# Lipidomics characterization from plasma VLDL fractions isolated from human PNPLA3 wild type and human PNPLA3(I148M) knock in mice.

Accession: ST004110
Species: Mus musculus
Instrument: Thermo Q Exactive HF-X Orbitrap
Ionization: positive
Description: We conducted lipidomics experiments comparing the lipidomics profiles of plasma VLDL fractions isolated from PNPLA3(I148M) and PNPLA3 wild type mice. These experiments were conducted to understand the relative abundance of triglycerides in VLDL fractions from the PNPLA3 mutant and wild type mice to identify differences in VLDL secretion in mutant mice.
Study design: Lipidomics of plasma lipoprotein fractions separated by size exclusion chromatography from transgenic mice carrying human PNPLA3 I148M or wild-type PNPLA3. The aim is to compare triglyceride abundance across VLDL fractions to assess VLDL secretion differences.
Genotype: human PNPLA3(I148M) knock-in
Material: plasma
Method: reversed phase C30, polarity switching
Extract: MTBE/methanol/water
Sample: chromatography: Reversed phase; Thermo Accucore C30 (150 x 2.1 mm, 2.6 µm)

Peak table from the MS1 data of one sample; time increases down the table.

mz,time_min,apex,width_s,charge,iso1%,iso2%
201.0083,1.99,1.8e5,4,-,-,-
301.1408,2.01,5.6e5,9,1,19,-
475.4470,2.05,4.3e5,9,1,29,-
576.4110,2.05,2.3e5,13,1,36,-
620.4375,2.05,1.8e5,13,1,44,-
532.3848,2.10,2.5e5,12,1,30,-
468.3086,2.11,2.1e5,10,-,-,-
273.1847,2.11,1.5e5,10,-,-,-
488.3582,2.14,2.1e5,12,1,32,-
444.3318,2.14,2.0e5,10,-,-,-
242.0347,2.16,5.5e5,4,-,-,-
261.0657,2.16,3.2e5,4,-,-,-
440.3582,2.16,2.2e5,11,1,24,-
256.0866,2.16,2.0e5,4,-,-,-
484.3844,2.16,1.7e5,12,1,42,-
258.2790,2.20,1.9e5,22,-,-,-
501.4625,2.23,3.4e5,16,-,-,-
332.3309,2.26,7.7e5,14,1,27,-
269.2086,2.28,2.3e5,10,-,-,-
596.3350,2.29,1.9e5,9,1,33,-
343.3681,2.29,1.8e5,10,-,-,-
448.2904,2.31,4.8e5,11,-,-,-
491.2962,2.31,2.4e5,10,1,36,-
441.1884,2.32,2.7e5,11,-,-,-
329.1592,2.32,2.5e5,10,1,22,-
361.2219,2.32,2.4e5,9,-,-,-
420.2590,2.34,3.4e5,11,1,28,-
526.2930,2.38,8.1e5,13,1,36,6
355.9341,2.41,6.1e5,200,-,-,-
554.2882,2.41,2.1e5,8,1,30,-
369.3837,2.46,1.5e5,17,-,-,-
572.3349,2.47,2.3e5,12,1,42,-
445.4363,2.50,4.4e5,9,1,31,-
542.3220,2.50,2.8e5,10,1,33,-
502.2927,2.52,4.7e5,13,1,30,-
429.4050,2.52,1.6e5,10,-,-,-
634.4531,2.52,1.5e5,15,1,44,-
482.3242,2.55,7.3e5,9,1,24,-
413.4100,2.56,8.9e5,28,1,27,-
590.4265,2.56,1.9e5,12,-,-,-
570.3562,2.58,1.5e5,13,-,-,-
283.2630,2.58,1.5e5,20,-,-,-
546.4000,2.59,2.3e5,13,-,-,-
478.2932,2.61,2.5e5,11,1,26,-
458.3475,2.64,6.8e5,12,1,26,-
414.3213,2.64,6.0e5,11,1,24,-
502.3739,2.64,3.8e5,11,-,-,-
293.2472,2.65,5.7e5,23,-,-,-
315.2293,2.67,3.2e5,23,-,-,-
275.2368,2.67,1.9e5,12,-,-,-
370.2948,2.72,2.1e5,12,-,-,-
266.2841,2.73,1.6e5,20,-,-,-
228.2322,2.76,3.4e5,9,1,17,-
508.3402,2.76,2.9e5,13,1,31,-
284.3310,2.85,2.9e5,9,1,25,-
503.4783,2.93,3.4e5,9,1,34,-
400.3420,2.93,1.8e5,11,-,-,-
286.3102,2.94,3.6e5,9,1,20,-
426.3572,3.12,4.6e5,9,-,-,-
311.2555,3.12,1.7e5,29,-,-,-
496.2474,3.12,1.6e5,5,-,-,-
415.4255,3.13,6.4e5,9,1,30,-
261.1309,3.13,4.1e5,3,-,-,-
443.3339,3.13,3.2e5,3,-,-,-
228.0075,3.13,2.7e5,3,-,-,-
371.2767,3.13,1.9e5,8,-,-,-
224.9601,3.13,1.8e5,11,-,-,-
496.2721,3.13,1.7e5,6,-,-,-
496.5470,3.15,2.4e5,9,-,-,-
242.2841,3.16,2.8e5,7,-,-,-
580.2921,3.16,1.6e5,8,-,-,-
991.6708,3.16,1.5e5,11,1,55,-
312.3257,3.18,3.2e5,8,1,33,-
478.3294,3.18,2.4e5,8,-,-,-
380.9469,3.22,1.6e5,89,-,-,-
454.2926,3.30,4.8e5,8,1,24,-
360.3622,3.33,6.8e5,8,1,29,-
469.3135,3.33,3.5e5,11,1,36,-
525.3646,3.33,1.9e5,12,-,-,-
720.5255,3.33,1.8e5,7,-,-,-
551.3813,3.35,7.6e5,10,1,33,-
268.2997,3.38,5.2e5,9,-,-,-
529.3617,3.38,2.4e5,7,-,-,-
676.5002,3.39,2.6e5,9,1,45,-
632.4733,3.41,4.9e5,9,-,-,-
633.4775,3.46,2.0e5,8,-,-,-
297.2399,3.46,1.8e5,10,-,-,-
594.3771,3.47,1.8e5,20,-,-,-
486.3461,3.49,1.9e5,9,-,-,-
480.3088,3.53,2.2e5,11,1,28,-
415.4257,3.56,5.4e5,13,1,33,-
425.2872,3.58,3.3e5,13,1,23,-
420.3320,3.58,3.1e5,15,-,-,-
439.3415,3.64,3.2e5,9,1,29,-
352.2844,3.64,1.6e5,9,-,-,-
637.3054,3.65,2.7e5,12,1,33,-
654.3323,3.67,7.3e5,12,1,39,8
461.3236,3.67,1.7e5,9,-,-,-
548.3714,3.68,5.0e5,11,1,40,-
417.2974,3.68,4.4e5,9,1,32,-
